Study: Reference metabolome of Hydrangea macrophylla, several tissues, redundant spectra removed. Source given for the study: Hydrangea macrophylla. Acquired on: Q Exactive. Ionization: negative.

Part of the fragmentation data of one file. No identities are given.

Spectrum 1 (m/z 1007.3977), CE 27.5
Mz: [71.0126, 83.0489, 93.0333, 95.0125, 101.0231, 111.0439, 121.0285, 123.0440, 135.0441, 137.0233, 149.0232, 155.0339, 163.0391, 177.0550, 189.0551, 191.0341, 217.0500, 235.0608, 279.0508, 311.0770, 543.1714, 544.1750]
ab: [2, 2, 27, 6, 4, 2, 2, 8, 10, 14, 3, 26, 6, 5, 2, 4, 4, 10, 10, 4, 100, 5]

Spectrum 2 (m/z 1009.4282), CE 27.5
Mz: [71.0125, 85.0281, 87.0076, 93.0333, 105.0336, 109.0284, 111.0440, 133.0285, 134.0368, 135.0441, 137.0234, 151.0381, 161.0235, 173.0447, 177.0185, 178.0258, 179.0341, 191.0553, 351.0748, 817.3634, 835.3735, 1009.4279]
ab: [7, 16, 14, 82, 7, 7, 12, 44, 11, 70, 9, 6, 9, 29, 14, 9, 17, 100, 8, 24, 7, 95]

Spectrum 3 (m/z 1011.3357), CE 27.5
Mz: [85.0282, 87.0076, 93.0333, 109.0285, 111.0440, 123.0440, 134.0362, 135.0444, 136.0157, 137.0234, 151.0394, 155.0340, 173.0446, 191.0553, 235.0615, 279.0509, 293.1025, 437.1451, 467.1556, 468.1595, 543.1719, 544.1765]
ab: [9, 6, 39, 5, 6, 4, 9, 6, 4, 12, 3, 10, 24, 100, 3, 4, 7, 6, 78, 5, 40, 4]

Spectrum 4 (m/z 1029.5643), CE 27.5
Mz: [111.0804, 123.0806, 125.0960, 127.1117, 137.0961, 151.1116, 153.0912, 155.1065, 164.0832, 165.0909, 171.1017, 191.0554, 195.1018, 201.1124, 207.1017, 209.1175, 213.1125, 289.1807, 307.1913, 325.2017, 326.2051, 671.3289]
ab: [9, 2, 15, 6, 6, 3, 2, 2, 2, 2, 9, 4, 3, 41, 2, 5, 30, 10, 23, 100, 4, 2]

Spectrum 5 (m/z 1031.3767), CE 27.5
Mz: [93.0333, 109.0285, 137.0234, 151.0027, 165.0184, 166.0262, 179.0342, 180.0420, 181.0498, 191.0553, 194.0578, 195.0656, 209.0813, 210.0529, 225.0764, 417.1556, 594.2098, 595.2183, 643.2390, 773.2806, 821.3030, 869.3232]
ab: [5, 4, 24, 6, 100, 15, 19, 46, 36, 9, 4, 56, 7, 9, 38, 9, 5, 20, 13, 7, 11, 18]

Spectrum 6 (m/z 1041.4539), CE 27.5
Mz: [85.0282, 87.0075, 93.0333, 109.0282, 111.0440, 133.0284, 134.0365, 135.0440, 137.0234, 151.0390, 161.0235, 173.0446, 177.0184, 178.0264, 179.0340, 191.0553, 215.0551, 351.0717, 817.3640, 849.3878, 1009.4276, 1041.4543]
ab: [16, 15, 83, 6, 10, 46, 10, 76, 7, 6, 11, 28, 12, 8, 16, 100, 8, 11, 17, 9, 38, 98]

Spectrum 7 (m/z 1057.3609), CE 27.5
Mz: [85.0282, 89.0231, 93.0333, 95.0126, 97.0282, 101.0232, 113.0232, 119.0339, 121.0647, 123.0441, 149.0598, 155.0340, 167.0703, 179.0547, 193.0499, 373.1135, 374.1149, 419.1541, 451.1443, 503.1777, 521.1895, 683.2397]
ab: [7, 23, 9, 10, 51, 19, 11, 10, 3, 23, 16, 36, 6, 5, 33, 100, 5, 5, 17, 3, 21, 19]

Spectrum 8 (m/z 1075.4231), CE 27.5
Mz: [93.0333, 95.0126, 101.0232, 111.0439, 121.0285, 123.0441, 135.0441, 137.0234, 149.0232, 155.0340, 161.0599, 163.0392, 177.0548, 189.0549, 191.0341, 191.0549, 217.0503, 235.0608, 279.0511, 311.0770, 543.1714, 544.1747]
ab: [24, 6, 3, 2, 1, 8, 10, 13, 2, 25, 1, 7, 5, 2, 4, 2, 3, 10, 10, 4, 100, 7]

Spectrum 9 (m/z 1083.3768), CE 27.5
Mz: [89.0232, 95.0126, 101.0233, 121.0284, 123.0440, 135.0441, 149.0235, 152.0107, 155.0340, 163.0391, 164.0470, 169.0497, 179.0700, 193.0135, 208.0371, 223.0606, 385.1143, 433.1717, 465.1612, 485.1660, 535.2031, 697.2556]
ab: [6, 31, 26, 13, 30, 7, 66, 11, 94, 12, 41, 7, 13, 40, 63, 100, 23, 26, 47, 5, 50, 41]

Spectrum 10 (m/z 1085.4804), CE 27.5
Mz: [85.0282, 89.0231, 95.0126, 97.0647, 101.0232, 113.0233, 123.0441, 155.0340, 161.0445, 171.1018, 183.1384, 211.1333, 221.1177, 225.0763, 229.1440, 291.1965, 327.2174, 328.2209, 471.1505, 489.1608, 595.2035, 757.2564]
ab: [3, 2, 4, 2, 12, 2, 7, 12, 3, 8, 3, 15, 3, 3, 11, 2, 100, 5, 6, 2, 3, 2]

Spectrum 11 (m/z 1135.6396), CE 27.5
Mz: [78.9577, 96.9684, 152.9948, 171.0055, 227.0324, 245.0428, 253.2169, 481.2568, 482.2603]
ab: [28, 2, 39, 10, 2, 52, 23, 100, 4]

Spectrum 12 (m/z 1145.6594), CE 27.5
Mz: [85.0282, 87.0075, 93.0333, 111.0440, 133.0285, 134.0363, 135.0443, 137.0234, 151.0390, 155.0339, 173.0447, 177.0184, 178.0263, 179.0342, 191.0553, 231.1022, 275.0924, 293.1031, 437.1447, 449.1451, 467.1556, 468.1589]
ab: [5, 5, 34, 5, 3, 23, 8, 15, 3, 3, 38, 3, 8, 3, 57, 4, 3, 14, 3, 8, 100, 5]

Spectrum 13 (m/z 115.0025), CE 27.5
Mz: [55.0545, 59.0124, 67.9201, 71.0125, 71.0488, 72.0160, 73.0394, 89.0133, 115.0024]
ab: [3, 7, 3, 100, 7, 6, 9, 3, 11]

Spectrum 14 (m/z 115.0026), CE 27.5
Mz: [59.0125, 69.8779, 71.0125, 72.0159, 87.0074, 115.0026]
ab: [5, 5, 100, 2, 4, 10]

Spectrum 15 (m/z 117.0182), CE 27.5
Mz: [59.0124, 71.0127, 73.0282, 74.0315, 99.0074, 99.9245, 100.9246, 117.0183]
ab: [1, 1, 100, 3, 9, 4, 1, 12]

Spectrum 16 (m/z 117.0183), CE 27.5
Mz: [59.0123, 71.0125, 71.0487, 73.0282, 74.0316, 90.0088, 99.0076, 99.9244, 117.0183]
ab: [1, 2, 1, 100, 3, 2, 9, 5, 13]

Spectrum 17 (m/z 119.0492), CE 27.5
Mz: [50.0023, 50.0042, 59.0124, 64.0179, 65.0132, 65.9972, 68.0128, 70.0286, 71.0126, 77.0132, 79.0286, 91.0288, 91.0541, 92.0128, 92.0241, 92.0327, 93.0080, 93.0333, 104.0243, 105.0320, 117.0338, 119.0490]
ab: [3, 1, 2, 1, 10, 7, 3, 1, 1, 4, 1, 5, 1, 5, 4, 1, 3, 4, 1, 1, 1, 100]

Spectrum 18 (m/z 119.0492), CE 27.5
Mz: [50.0023, 64.0178, 65.0132, 65.9973, 66.0087, 68.0129, 70.0284, 77.0132, 79.0289, 91.0290, 92.0129, 92.0242, 92.0320, 93.0082, 93.0334, 104.0244, 117.0339, 119.0490]
ab: [6, 2, 18, 8, 1, 5, 2, 6, 2, 8, 6, 6, 1, 4, 3, 2, 1, 100]

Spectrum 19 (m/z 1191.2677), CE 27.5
Mz: [107.0125, 151.0027, 178.9977, 226.0268, 227.0343, 243.0295, 254.0214, 255.0295, 256.0330, 271.0246, 272.0295, 299.0197, 300.0272, 301.0336, 595.1300, 596.1338]
ab: [1, 4, 3, 1, 2, 9, 2, 22, 1, 52, 4, 4, 100, 12, 100, 8]

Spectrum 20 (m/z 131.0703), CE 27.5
Mz: [51.9176, 56.0722, 65.0131, 68.1018, 69.0332, 85.0646, 86.0680, 89.0131, 104.0246, 129.0555, 131.0703]
ab: [2, 1, 4, 2, 13, 100, 4, 4, 2, 2, 43]

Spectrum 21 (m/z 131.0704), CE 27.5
Mz: [65.0130, 69.0333, 85.0285, 85.0646, 86.0679, 89.0132, 90.0086, 91.0288, 104.0243, 113.0596, 131.0703]
ab: [2, 3, 1, 100, 5, 3, 1, 2, 1, 1, 39]

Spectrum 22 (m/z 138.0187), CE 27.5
Mz: [108.0205, 109.0237, 138.0186]
ab: [74, 3, 100]

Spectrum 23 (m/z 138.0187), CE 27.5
Mz: [50.9916, 67.0178, 67.0289, 68.9970, 70.9186, 70.9220, 83.0127, 93.0337, 94.0368, 96.0073, 96.9074, 97.0402, 108.0205, 109.0239, 109.0393, 110.0240, 111.0076, 123.0315, 138.0187]
ab: [1, 1, 1, 1, 1, 2, 1, 1, 2, 1, 1, 1, 70, 4, 1, 1, 6, 7, 100]

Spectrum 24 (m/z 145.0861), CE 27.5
Mz: [53.9118, 65.0131, 97.0647, 99.0803, 100.0836, 116.0521, 118.0402, 143.0702, 145.0860]
ab: [1, 2, 3, 100, 6, 1, 2, 1, 38]

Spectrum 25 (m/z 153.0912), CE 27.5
Mz: [65.0018, 66.0335, 69.0333, 81.0333, 82.0287, 83.0125, 93.0330, 97.0283, 108.0206, 109.0283, 109.0645, 109.9997, 110.0315, 110.0372, 110.9252, 124.0393, 125.0233, 136.0396, 137.9951, 139.0388, 142.0262, 153.0911]
ab: [2, 1, 1, 5, 2, 2, 1, 3, 8, 100, 1, 4, 3, 1, 1, 3, 5, 2, 4, 1, 6, 38]

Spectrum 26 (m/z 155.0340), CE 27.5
Mz: [67.0176, 68.9968, 79.0178, 95.0126, 96.0159, 123.0077, 155.0341]
ab: [6, 2, 1, 100, 3, 2, 37]

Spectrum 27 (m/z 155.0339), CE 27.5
Mz: [67.0176, 68.9969, 79.0177, 95.0126, 96.0161, 123.0076, 155.0340]
ab: [7, 2, 1, 100, 4, 2, 37]

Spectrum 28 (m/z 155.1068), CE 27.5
Mz: [58.0282, 65.0131, 67.0176, 73.0281, 83.0125, 83.0490, 84.0079, 84.0442, 85.0282, 89.0132, 93.0332, 95.0126, 96.0080, 96.0162, 111.0438, 111.0806, 113.0344, 128.0244, 129.0447, 137.0238, 137.0962, 155.1068]
ab: [2, 2, 3, 8, 1, 1, 1, 4, 1, 1, 2, 48, 4, 1, 2, 1, 2, 2, 2, 1, 4, 100]

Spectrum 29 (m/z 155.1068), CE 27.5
Mz: [55.0175, 58.0285, 65.0131, 67.0176, 73.0282, 83.0126, 83.0488, 84.0443, 93.0333, 95.0126, 96.0077, 96.0158, 102.0087, 109.0645, 111.0078, 111.0440, 111.0802, 128.0239, 129.0449, 137.0962, 140.0105, 155.1067]
ab: [5, 2, 6, 7, 4, 2, 3, 6, 4, 78, 2, 3, 2, 2, 2, 3, 15, 3, 2, 3, 4, 100]

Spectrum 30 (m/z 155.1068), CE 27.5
Mz: [55.0175, 58.0284, 65.0131, 67.0176, 68.9968, 71.0121, 83.0124, 83.0488, 84.0442, 93.0334, 95.0126, 96.0077, 96.0162, 97.0279, 98.0233, 101.0133, 111.0078, 111.0438, 113.0350, 128.0242, 129.0447, 155.1067]
ab: [4, 5, 7, 9, 2, 2, 6, 5, 7, 9, 100, 5, 3, 2, 2, 3, 2, 3, 3, 3, 5, 70]
